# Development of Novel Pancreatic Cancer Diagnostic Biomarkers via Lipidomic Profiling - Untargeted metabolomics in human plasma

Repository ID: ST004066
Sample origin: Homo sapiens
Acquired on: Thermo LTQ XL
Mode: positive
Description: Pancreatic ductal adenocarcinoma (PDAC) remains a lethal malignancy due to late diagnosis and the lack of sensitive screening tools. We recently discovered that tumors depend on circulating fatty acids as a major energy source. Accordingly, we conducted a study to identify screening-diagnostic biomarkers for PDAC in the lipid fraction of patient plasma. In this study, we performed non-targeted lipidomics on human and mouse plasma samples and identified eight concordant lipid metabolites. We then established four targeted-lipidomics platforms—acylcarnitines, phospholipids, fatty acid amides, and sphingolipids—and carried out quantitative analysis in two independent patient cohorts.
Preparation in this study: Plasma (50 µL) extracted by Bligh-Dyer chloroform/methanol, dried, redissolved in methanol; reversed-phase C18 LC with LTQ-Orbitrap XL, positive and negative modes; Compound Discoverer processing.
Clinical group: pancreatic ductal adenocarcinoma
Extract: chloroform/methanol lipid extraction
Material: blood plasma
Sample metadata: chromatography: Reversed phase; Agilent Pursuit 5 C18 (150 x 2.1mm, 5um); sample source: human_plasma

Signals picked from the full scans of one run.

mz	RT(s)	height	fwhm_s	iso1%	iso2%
121.122	29	4.3e7	18	-	-
302.143	34	8.1e5	49	-	-
146.505	58	1.5e6	4	-	-
93.763	58	8.2e5	4	-	-
115.775	59	1.1e6	5	-	-
62.068	62	5.9e5	3	-	-
121.122	62	4.9e7	7	-	-
205.085	62	1.0e6	4	-	-
135.101	62	1.0e6	4	-	-
280.161	62	8.1e5	4	-	-
279.218	66	1.4e7	8	38	-
258.213	67	7.1e6	8	34	-
116.070	67	1.5e6	9	-	-
203.052	68	1.6e7	11	-	-
301.140	68	1.3e7	14	17	-
83.046	69	1.0e7	11	-	-
281.171	69	3.0e6	16	-	-
118.086	69	4.5e6	15	-	-
225.034	70	1.6e6	3	-	-
219.026	71	6.9e6	11	-	-
271.039	71	1.8e6	5	-	-
90.976	72	3.2e6	10	-	-
317.114	73	4.6e6	12	-	-
158.963	73	2.3e6	8	-	-
226.951	73	1.9e6	5	-	-
242.925	73	1.6e6	4	-	-
106.950	73	1.6e6	5	-	-
157.083	76	2.4e6	16	-	-
132.101	77	1.1e7	16	-	-
166.086	77	3.4e6	15	-	-
205.075	83	1.2e6	3	-	-
145.017	83	1.2e6	7	-	-
280.162	85	1.2e6	4	-	-
135.101	85	1.1e6	5	-	-
149.023	86	1.2e6	5	-	-
229.140	87	8.0e6	6	-	-
185.114	87	1.3e6	2	-	-
207.158	88	8.2e6	6	-	-
163.132	88	3.2e6	6	-	-
224.185	88	3.1e6	6	-	-
